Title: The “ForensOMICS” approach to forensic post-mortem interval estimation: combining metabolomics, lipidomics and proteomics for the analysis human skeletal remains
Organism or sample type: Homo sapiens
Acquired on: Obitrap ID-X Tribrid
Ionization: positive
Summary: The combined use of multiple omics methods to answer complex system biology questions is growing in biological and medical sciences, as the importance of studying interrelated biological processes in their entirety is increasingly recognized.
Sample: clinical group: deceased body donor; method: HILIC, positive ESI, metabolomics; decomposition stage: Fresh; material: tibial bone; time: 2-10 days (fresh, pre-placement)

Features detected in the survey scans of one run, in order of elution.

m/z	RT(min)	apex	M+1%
372.2587	1.34	9.4e4	-
555.8533	1.34	9.2e4	-
508.9927	1.34	9.0e4	-
240.1795	1.34	8.8e4	-
553.0191	1.34	8.7e4	-
607.4559	1.34	8.1e4	-
644.4070	1.34	7.2e4	-
378.3573	1.34	7.0e4	-
533.8404	1.34	7.0e4	-
422.3831	1.34	6.6e4	-
416.2845	1.34	6.0e4	-
680.8036	1.34	5.5e4	-
965.7140	1.34	5.5e4	-
651.4816	1.34	5.3e4	-
798.4984	1.34	5.3e4	-
761.5455	1.34	5.3e4	66
464.3722	1.34	5.2e4	-
665.7945	1.34	5.2e4	-
543.3385	1.34	4.9e4	-
445.7885	1.34	4.8e4	-
392.3730	1.34	4.8e4	-
563.4286	1.34	4.8e4	-
866.0949	1.36	5.0e4	-
173.4596	1.45	1.6e5	-
523.3338	1.45	1.5e5	-
923.6355	1.45	7.2e4	-
597.0453	1.45	6.3e4	-
602.9420	1.45	5.7e4	-
910.1211	1.45	5.6e4	-
484.3788	1.45	4.8e4	-
554.3917	1.45	4.6e4	-
688.4821	1.45	4.6e4	-
505.0888	1.52	5.5e4	-
173.4596	1.54	1.5e5	-
567.6937	1.54	6.3e4	-
888.1087	1.55	5.7e4	-
906.2556	1.60	1.3e5	-
792.6028	1.61	3.4e5	66
832.2375	1.61	2.4e5	-
833.2383	1.61	2.3e5	78
